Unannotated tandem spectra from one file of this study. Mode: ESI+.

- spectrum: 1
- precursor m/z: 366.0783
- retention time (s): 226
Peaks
[120.0443]=8
[137.0055]=7
[142.0684]=6
[173.0709]=14
[174.0790]=6
[178.0321]=15
[187.0864]=6
[188.0739]=15
[234.0655]=5
[254.0810]=9
[259.1110]=9
[262.0766]=6
[270.0761]=5
[276.0723]=6
[291.0829]=6
[292.0616]=10
[293.0621]=8
[303.7236]=100
[304.0577]=42
[323.0550]=10
[327.0493]=6
[359.0181]=6

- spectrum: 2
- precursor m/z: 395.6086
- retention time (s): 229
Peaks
[142.0322]=5
[173.0713]=9
[180.0476]=7
[186.0582]=5
[188.0739]=7
[190.0320]=100
[191.0353]=5
[200.0738]=5
[207.0590]=10
[212.0738]=32
[214.1313]=7
[291.0830]=32
[293.0987]=13
[295.0571]=5
[319.0961]=19
[325.0708]=13
[365.0989]=11
[381.0966]=8

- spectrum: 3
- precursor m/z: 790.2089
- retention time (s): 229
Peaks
[173.0734]=10
[188.0739]=9
[190.0320]=89
[207.0596]=13
[212.0741]=20
[213.1052]=9
[221.0410]=6
[245.0777]=8
[247.0924]=8
[291.0830]=57
[292.0670]=7
[293.0987]=20
[295.0564]=10
[309.0934]=6
[325.0705]=27
[365.0988]=54
[381.0965]=17
[426.1184]=62
[500.1331]=6
[603.1419]=29
[772.2009]=6
[790.2095]=100

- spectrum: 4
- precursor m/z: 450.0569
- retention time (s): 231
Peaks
[99.0263]=5
[138.0372]=18
[152.0528]=38
[178.0321]=8
[196.0424]=8
[203.0272]=18
[219.9885]=8
[237.0150]=4
[261.0151]=14
[262.0230]=4
[271.0570]=4
[273.0151]=14
[291.0257]=100
[301.0461]=6
[315.0621]=5
[328.0573]=14
[329.0413]=14
[345.0184]=27
[388.0608]=7
[432.0505]=46
[450.0529]=16

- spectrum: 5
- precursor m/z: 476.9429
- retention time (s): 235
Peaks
[273.9490]=4
[291.9598]=45
[301.9246]=53
[307.9369]=9
[314.9339]=40
[315.9416]=14
[319.9585]=28
[321.9526]=7
[325.9474]=6
[332.9446]=74
[333.9527]=83
[351.9190]=28
[356.9691]=5
[365.9434]=5
[377.9427]=16
[395.9086]=100
[413.9195]=11

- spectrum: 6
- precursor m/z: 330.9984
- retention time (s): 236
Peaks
[287.0084]=23
[303.0039]=2
[330.9989]=100

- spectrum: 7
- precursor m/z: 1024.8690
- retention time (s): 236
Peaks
[261.0150]=100
[274.9570]=5
[314.9338]=8
[316.9497]=10
[332.9445]=15
[334.9605]=9
[360.9397]=100
[620.9471]=5

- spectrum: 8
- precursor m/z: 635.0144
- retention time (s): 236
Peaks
[285.0127]=12
[329.0026]=100

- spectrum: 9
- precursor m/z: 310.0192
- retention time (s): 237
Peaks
[86.9899]=2
[88.9857]=2
[143.9737]=3
[203.0272]=4
[204.0306]=13
[205.0219]=4
[206.0261]=10
[220.9916]=3
[221.9839]=17
[222.9874]=52
[230.0463]=3
[232.0420]=3
[263.0106]=4
[264.0138]=42
[266.0293]=3
[310.0197]=100

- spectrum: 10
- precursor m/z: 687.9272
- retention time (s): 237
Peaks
[282.9967]=22
[284.0047]=25
[327.9941]=14
[382.9216]=100

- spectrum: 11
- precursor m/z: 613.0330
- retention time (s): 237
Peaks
[203.0273]=8
[219.9886]=25
[261.0151]=15
[307.0206]=100

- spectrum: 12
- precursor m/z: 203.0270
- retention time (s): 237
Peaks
[175.0325]=11
[203.0273]=100

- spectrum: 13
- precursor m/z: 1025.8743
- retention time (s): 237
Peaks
[261.0153]=91
[262.0228]=100
[307.0207]=4
[314.9348]=8
[316.9509]=15
[332.9451]=18
[333.9507]=5
[334.9609]=17
[359.9428]=7
[360.9399]=60
[361.9417]=15
[577.9644]=10
[621.9557]=19
[665.9470]=40

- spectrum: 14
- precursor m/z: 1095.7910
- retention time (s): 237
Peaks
[265.8915]=4
[314.9340]=48
[316.9500]=5
[331.9385]=15
[332.9445]=100
[334.9599]=6
[349.9460]=15
[360.9384]=10
[647.8799]=52
[673.8575]=4
[691.8691]=10

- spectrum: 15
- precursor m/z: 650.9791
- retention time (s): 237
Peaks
[258.9848]=5
[263.0307]=4
[276.9955]=16
[300.9772]=8
[307.0204]=7
[318.9882]=59
[336.9987]=18
[344.9675]=61
[362.9780]=100
[380.9889]=6
[385.9942]=7

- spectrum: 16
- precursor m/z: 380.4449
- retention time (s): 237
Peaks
[274.9572]=7
[291.9605]=11
[292.9659]=8
[301.9259]=13
[303.9227]=4
[314.9339]=43
[315.9389]=8
[316.9306]=6
[319.9548]=8
[332.9447]=100
[333.9516]=40
[334.9431]=16
[335.9444]=14
[355.9604]=6
[360.9398]=39

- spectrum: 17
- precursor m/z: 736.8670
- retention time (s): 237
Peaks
[314.9341]=53
[332.9448]=100
[355.9608]=5
[358.9239]=19
[674.8665]=7

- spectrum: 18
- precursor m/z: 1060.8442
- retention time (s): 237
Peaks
[261.0148]=89
[262.0226]=100
[314.9337]=7
[316.9497]=11
[332.9448]=20
[334.9606]=13
[360.9396]=41
[577.9669]=11
[621.9541]=23
[665.9446]=29

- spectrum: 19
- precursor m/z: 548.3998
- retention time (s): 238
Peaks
[188.0744]=5
[193.9423]=8
[195.9409]=38
[274.9584]=6
[291.9604]=8
[301.9266]=8
[312.9789]=11
[314.9346]=49
[314.9785]=61
[315.9381]=9
[316.9489]=4
[332.9449]=100
[332.9854]=6
[333.9497]=18
[355.9618]=5
[358.9236]=43
[359.9273]=5
[360.9307]=27
[360.9712]=14
[376.9344]=5
[440.8531]=8
[484.8414]=7

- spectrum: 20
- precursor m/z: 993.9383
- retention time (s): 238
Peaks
[282.9971]=16
[284.0050]=25
[327.9948]=12
[382.9219]=100

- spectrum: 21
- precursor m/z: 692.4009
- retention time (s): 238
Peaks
[141.9784]=9
[261.0150]=100
[262.0203]=15
[274.9573]=6
[291.9589]=5
[295.0570]=16
[301.9240]=7
[307.0198]=5
[314.9345]=32
[315.9391]=4
[316.9512]=9
[332.9449]=75
[333.9509]=18
[334.9597]=13
[358.9227]=25
[360.9399]=96
[361.9413]=10
[539.8979]=32
[540.4013]=10
[674.8671]=8
[675.8768]=8

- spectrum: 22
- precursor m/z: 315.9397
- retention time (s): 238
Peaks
[291.9590]=100
[301.9282]=80

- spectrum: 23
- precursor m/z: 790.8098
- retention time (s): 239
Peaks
[314.9341]=47
[330.9495]=5
[332.9447]=100
[333.9522]=6
[355.9609]=6
[674.8664]=18

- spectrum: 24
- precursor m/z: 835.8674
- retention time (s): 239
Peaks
[291.9598]=10
[301.9242]=12
[314.9341]=47
[319.9576]=6
[330.9500]=4
[332.9448]=100
[333.9528]=19
[351.9187]=4
[355.9609]=5
[395.9088]=25
[674.8665]=28

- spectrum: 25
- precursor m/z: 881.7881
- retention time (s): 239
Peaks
[314.9341]=48
[332.9448]=100
[355.9622]=4
[403.8507]=7
[404.8743]=4
[419.8609]=7
[421.8602]=7
[435.8388]=21
[449.8720]=6
[453.8513]=6
[465.8484]=9
[608.7749]=7
[684.7904]=5
[693.7964]=7
[701.8012]=5
[719.8110]=5
[733.7875]=4
[738.8046]=4
[747.8068]=15
[763.7935]=4
[791.7928]=13

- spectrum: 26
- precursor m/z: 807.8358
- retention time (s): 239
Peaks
[291.9602]=7
[301.9244]=7
[314.9341]=42
[330.9500]=5
[332.9448]=100
[333.9528]=11
[355.9613]=4
[395.9088]=9
[674.8667]=32

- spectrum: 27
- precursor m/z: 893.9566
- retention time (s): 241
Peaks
[302.9875]=17
[314.9342]=29
[314.9888]=8
[316.9493]=5
[332.9447]=62
[334.9598]=6
[346.9601]=5
[355.9616]=4
[383.9915]=11
[432.9810]=10
[455.9955]=25
[458.0119]=5
[474.0065]=8
[502.0010]=100
[616.9158]=18
[628.9177]=14
[662.8958]=5
[849.9669]=6

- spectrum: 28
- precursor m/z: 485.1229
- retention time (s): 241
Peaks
[142.0320]=9
[190.0319]=30
[191.0351]=27
[192.0267]=13
[193.0306]=11
[295.0568]=31
[296.0597]=59
[297.0528]=66
[298.0557]=100
[485.1233]=4

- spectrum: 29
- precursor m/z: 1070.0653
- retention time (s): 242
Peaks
[183.9513]=5
[188.0739]=46
[189.0773]=5
[201.9621]=5
[293.9579]=8
[301.9801]=10
[302.9884]=100
[303.9911]=8
[347.9673]=5
[348.9763]=95
[349.9785]=5
[535.0349]=35
[536.0386]=33

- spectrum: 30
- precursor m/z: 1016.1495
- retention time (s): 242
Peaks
[188.0739]=27
[190.0319]=15
[293.9579]=6
[295.0569]=100
[301.9802]=9
[302.9883]=17
[347.9681]=4
[348.9762]=12
[482.1234]=14
[535.0347]=38

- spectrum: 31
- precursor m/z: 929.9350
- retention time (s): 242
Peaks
[142.0684]=7
[144.0840]=9
[188.0738]=90
[278.9885]=4
[293.9577]=18
[301.9804]=26
[302.9883]=57
[319.9922]=8
[347.9684]=13
[348.9761]=37
[535.0347]=100

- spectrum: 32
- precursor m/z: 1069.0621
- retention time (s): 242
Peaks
[142.0684]=6
[144.0840]=7
[188.0738]=76
[293.9576]=16
[301.9803]=25
[302.9882]=49
[319.9921]=6
[347.9680]=12
[348.9760]=32
[535.0345]=100

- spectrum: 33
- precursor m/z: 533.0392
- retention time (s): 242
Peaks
[142.0683]=8
[144.0840]=9
[181.9558]=7
[188.0738]=86
[199.9662]=5
[276.9930]=5
[291.9623]=19
[292.9464]=4
[299.9852]=29
[300.9930]=100
[317.9972]=6
[345.9731]=14
[346.9808]=52
[533.0392]=44

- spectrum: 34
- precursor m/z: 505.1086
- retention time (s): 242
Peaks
[317.0390]=66
[318.0419]=100

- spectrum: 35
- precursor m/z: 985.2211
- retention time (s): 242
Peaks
[317.0390]=100
[504.1056]=14

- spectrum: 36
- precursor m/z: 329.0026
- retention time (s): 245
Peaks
[164.0002]=1
[174.0219]=1
[176.0181]=1
[178.0321]=3
[180.0273]=3
[190.0322]=1
[269.1231]=1
[285.0127]=22
[299.1338]=1
[301.0082]=2
[311.0347]=1
[329.0028]=100

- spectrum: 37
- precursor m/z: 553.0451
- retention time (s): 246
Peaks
[183.9512]=5
[188.0738]=11
[201.9619]=4
[286.9928]=5
[294.9417]=6
[301.9804]=40
[302.9883]=100
[305.0035]=7
[313.9806]=5
[319.9898]=10
[329.0057]=4
[347.9682]=30
[348.9762]=69
[365.9790]=4
[535.0346]=16
[553.0452]=41

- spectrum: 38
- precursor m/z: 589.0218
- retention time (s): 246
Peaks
[188.0738]=13
[286.9930]=5
[293.9582]=4
[294.9418]=5
[301.9804]=44
[302.9883]=100
[305.0035]=7
[313.9805]=6
[319.9910]=11
[329.0063]=5
[347.9682]=32
[348.9761]=76
[365.9785]=4
[507.0396]=5
[535.0345]=23
[553.0452]=96

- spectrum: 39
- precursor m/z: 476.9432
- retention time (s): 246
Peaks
[273.9494]=5
[291.9598]=47
[301.9244]=58
[307.9366]=9
[314.9341]=41
[315.9418]=18
[319.9583]=26
[321.9533]=7
[325.9474]=5
[331.9575]=4
[332.9447]=84
[333.9526]=87
[347.9318]=4
[351.9187]=28
[356.9684]=6
[377.9424]=18
[395.9086]=100
[413.9194]=12

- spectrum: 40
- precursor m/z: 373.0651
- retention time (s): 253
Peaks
[373.0653]=100

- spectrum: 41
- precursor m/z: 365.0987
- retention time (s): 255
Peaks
[80.9479]=9
[182.0635]=7
[183.0667]=6
[190.0318]=17
[191.0348]=14
[200.0736]=55
[201.0776]=52
[206.1432]=4
[212.0739]=72
[213.0772]=100
[246.0622]=16
[247.0648]=25
[331.0806]=4

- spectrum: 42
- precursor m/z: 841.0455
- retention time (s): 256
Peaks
[188.0739]=14
[200.9543]=4
[301.9806]=100
[302.9881]=8
[319.9911]=29
[343.0071]=5
[347.9682]=37
[348.9764]=4
[535.0351]=22

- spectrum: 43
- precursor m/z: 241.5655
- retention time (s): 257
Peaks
[101.0055]=33
[114.0371]=6
[119.0161]=28
[120.0443]=4
[142.0321]=17
[142.0684]=99
[173.0719]=10
[176.0196]=7
[188.0738]=60
[190.0319]=100
[211.0898]=8
[224.0196]=6

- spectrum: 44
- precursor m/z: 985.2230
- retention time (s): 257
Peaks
[246.0017]=7
[317.0388]=100
[504.1052]=14

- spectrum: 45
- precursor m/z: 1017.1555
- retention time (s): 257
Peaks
[188.0740]=23
[190.0321]=4
[295.0570]=23
[296.0600]=5
[301.9806]=42
[302.9878]=100
[319.9914]=11
[320.9941]=5
[347.9686]=15
[348.9760]=87
[535.0351]=13
[536.0409]=33

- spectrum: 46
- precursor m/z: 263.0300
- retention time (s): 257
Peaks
[203.0271]=68
[263.0306]=100

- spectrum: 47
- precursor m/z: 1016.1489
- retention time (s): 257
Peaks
[188.0737]=12
[295.0567]=22
[301.9804]=100
[302.9880]=7
[319.9910]=24
[347.9680]=35
[348.9757]=4
[535.0344]=37

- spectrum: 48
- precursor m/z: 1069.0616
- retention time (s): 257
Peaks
[188.0737]=11
[200.9538]=4
[301.9804]=100
[302.9880]=15
[314.9882]=9
[319.9911]=32
[343.0072]=4
[347.9681]=35
[348.9758]=9
[535.0345]=28

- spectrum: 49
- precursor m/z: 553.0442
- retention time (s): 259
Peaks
[183.9513]=5
[201.9613]=5
[286.9932]=8
[293.9580]=4
[294.9414]=5
[301.9804]=59
[302.9882]=83
[303.9972]=5
[305.0036]=12
[319.9914]=18
[329.0059]=8
[347.9681]=25
[348.9761]=55
[357.0024]=6
[375.0139]=5
[475.0680]=12
[507.0424]=6
[535.0349]=5
[553.0452]=100

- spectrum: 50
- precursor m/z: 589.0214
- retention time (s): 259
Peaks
[286.9932]=5
[301.9804]=39
[302.9882]=54
[303.9962]=4
[305.0038]=7
[319.9900]=10
[329.0061]=5
[347.9681]=16
[348.9760]=38
[475.0681]=8
[507.0409]=4
[553.0452]=100

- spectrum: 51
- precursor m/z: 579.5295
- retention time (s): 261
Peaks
[242.2478]=15
[290.2690]=100

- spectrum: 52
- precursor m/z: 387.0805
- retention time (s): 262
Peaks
[188.0741]=1
[190.0320]=3
[293.0698]=2
[325.0705]=1
[387.0806]=100

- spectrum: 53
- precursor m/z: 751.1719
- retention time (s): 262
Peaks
[387.0806]=100

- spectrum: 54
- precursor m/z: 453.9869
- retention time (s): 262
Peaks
[86.0059]=7
[140.0527]=6
[158.0634]=6
[186.0582]=100
[453.9867]=51

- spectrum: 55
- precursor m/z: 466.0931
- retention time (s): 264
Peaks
[154.0320]=8
[173.0710]=8
[174.0583]=9
[178.0321]=23
[180.0476]=12
[182.0634]=8
[190.0320]=100
[207.0586]=27
[222.0042]=10
[224.0199]=9
[225.0510]=12
[226.0533]=35
[243.0797]=8
[258.0254]=25
[260.0408]=11
[265.0463]=18
[293.0414]=35
[331.0570]=17
[349.0678]=10
[363.0831]=10
[404.0917]=8
[466.0927]=81

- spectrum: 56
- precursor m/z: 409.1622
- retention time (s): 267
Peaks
[289.1034]=1
[409.1624]=100

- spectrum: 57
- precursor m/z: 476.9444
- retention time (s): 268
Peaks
[273.9471]=4
[274.9578]=4
[291.9594]=51
[301.9243]=54
[307.9370]=5
[314.9342]=52
[315.9420]=16
[319.9587]=25
[321.9527]=7
[325.9480]=7
[332.9448]=90
[333.9525]=100
[347.9308]=5
[351.9185]=27
[355.9622]=5
[356.9684]=5
[360.9388]=5
[377.9435]=18
[395.9086]=91
[399.9873]=17
[413.9197]=9
[430.9549]=7

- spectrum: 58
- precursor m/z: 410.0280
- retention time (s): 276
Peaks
[120.0443]=6
[141.9778]=6
[168.9886]=6
[178.0320]=14
[187.0537]=5
[187.9834]=58
[190.0324]=7
[223.0537]=8
[224.0201]=6
[226.9767]=87
[227.9609]=8
[243.0224]=45
[244.9872]=55
[257.0403]=5
[261.0152]=19
[272.9821]=100
[290.9927]=48
[307.0207]=12
[364.0245]=11
[392.0202]=5
[410.0287]=94

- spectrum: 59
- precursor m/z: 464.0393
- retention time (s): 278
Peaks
[258.9994]=4
[305.0048]=100
[343.0206]=91

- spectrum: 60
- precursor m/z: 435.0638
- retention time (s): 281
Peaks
[286.0099]=4
[302.9713]=100
[312.0258]=8
[343.9976]=5
[346.0134]=12
[390.0033]=68

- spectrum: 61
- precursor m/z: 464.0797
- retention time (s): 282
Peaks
[86.0060]=4
[113.0419]=7
[140.0527]=6
[166.0685]=6
[176.0161]=4
[186.0580]=4
[198.0579]=7
[200.0562]=10
[203.0271]=7
[210.0583]=9
[221.0378]=5
[222.0219]=87
[244.0460]=57
[245.0376]=6
[261.0148]=11
[291.0254]=53
[305.0048]=19
[343.0206]=17
[420.0868]=14
[464.0766]=100

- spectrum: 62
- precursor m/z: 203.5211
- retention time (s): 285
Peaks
[120.0443]=100
[168.9888]=69
[181.0195]=30

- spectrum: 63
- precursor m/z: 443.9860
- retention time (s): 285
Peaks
[138.0551]=13
[175.1487]=5
[180.0489]=8
[199.0966]=40
[205.9795]=7
[212.2362]=11
[257.9390]=15
[275.9502]=10
[290.2690]=10
[293.2507]=7
[298.9648]=9
[358.9650]=18
[366.0052]=23
[376.9746]=35
[384.0176]=12
[399.9917]=56
[400.0361]=10
[418.0002]=37
[439.4639]=7
[443.9802]=100
